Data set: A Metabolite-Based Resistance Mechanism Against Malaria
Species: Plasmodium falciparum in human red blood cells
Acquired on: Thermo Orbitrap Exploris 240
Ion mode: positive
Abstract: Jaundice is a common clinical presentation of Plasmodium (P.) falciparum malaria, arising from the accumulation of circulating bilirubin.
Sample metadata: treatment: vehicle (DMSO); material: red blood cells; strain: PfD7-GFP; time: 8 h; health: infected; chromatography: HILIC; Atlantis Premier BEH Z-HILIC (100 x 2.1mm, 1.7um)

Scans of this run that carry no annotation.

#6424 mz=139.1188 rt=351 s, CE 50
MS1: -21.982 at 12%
-----
picco 44.922: 4
picco 47.053: 9
picco 53.009: 5
picco 74.087: 12
picco 92.110: 100
picco 111.091: 7
picco 121.040: 10
-----

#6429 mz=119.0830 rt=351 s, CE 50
-----
picco 58.065: 34
picco 59.068: 41
picco 59.073: 67
picco 60.076: 100
-----

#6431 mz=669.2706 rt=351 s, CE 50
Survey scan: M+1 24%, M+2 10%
-----
picco 147.639: 100
picco 224.231: 84
picco 224.760: 82
-----

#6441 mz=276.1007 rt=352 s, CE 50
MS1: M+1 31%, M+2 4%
-----
picco 58.065: 13
picco 59.073: 9
picco 60.081: 9
picco 141.011: 38
picco 185.062: 9
picco 200.085: 100
-----

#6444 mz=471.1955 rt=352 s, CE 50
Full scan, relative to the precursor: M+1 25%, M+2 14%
-----
picco 68.088: 36
picco 156.042: 100
picco 216.903: 40
picco 340.225: 42
-----

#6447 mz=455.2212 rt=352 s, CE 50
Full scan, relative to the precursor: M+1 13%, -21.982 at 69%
-----
picco 74.096: 15
picco 124.930: 10
picco 138.085: 10
picco 140.068: 100
picco 290.716: 11
-----

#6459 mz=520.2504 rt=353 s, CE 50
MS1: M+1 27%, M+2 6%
-----
picco 78.984: 35
picco 84.045: 100
picco 122.015: 37
picco 400.077: 34
picco 456.417: 34
-----

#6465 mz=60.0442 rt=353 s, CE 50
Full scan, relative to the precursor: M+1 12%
-----
picco 42.034: 3
picco 43.018: 41
picco 60.044: 100
-----

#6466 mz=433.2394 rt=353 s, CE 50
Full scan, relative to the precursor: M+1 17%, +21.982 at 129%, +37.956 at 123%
-----
picco 60.085: 100
picco 100.106: 88
picco 104.111: 87
picco 113.958: 93
picco 221.104: 94
picco 312.160: 85
-----

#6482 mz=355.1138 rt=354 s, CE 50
-----
picco 55.742: 95
picco 60.835: 88
picco 61.628: 83
picco 85.479: 88
picco 204.516: 98
picco 210.508: 87
picco 351.849: 100
-----

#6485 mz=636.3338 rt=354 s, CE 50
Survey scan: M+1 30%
-----
picco 98.096: 88
picco 110.071: 73
picco 122.085: 41
picco 136.087: 67
picco 164.176: 41
picco 220.108: 100
picco 235.154: 97
-----

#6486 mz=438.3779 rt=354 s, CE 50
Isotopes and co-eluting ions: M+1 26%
-----
picco 76.252: 53
picco 89.060: 100
-----
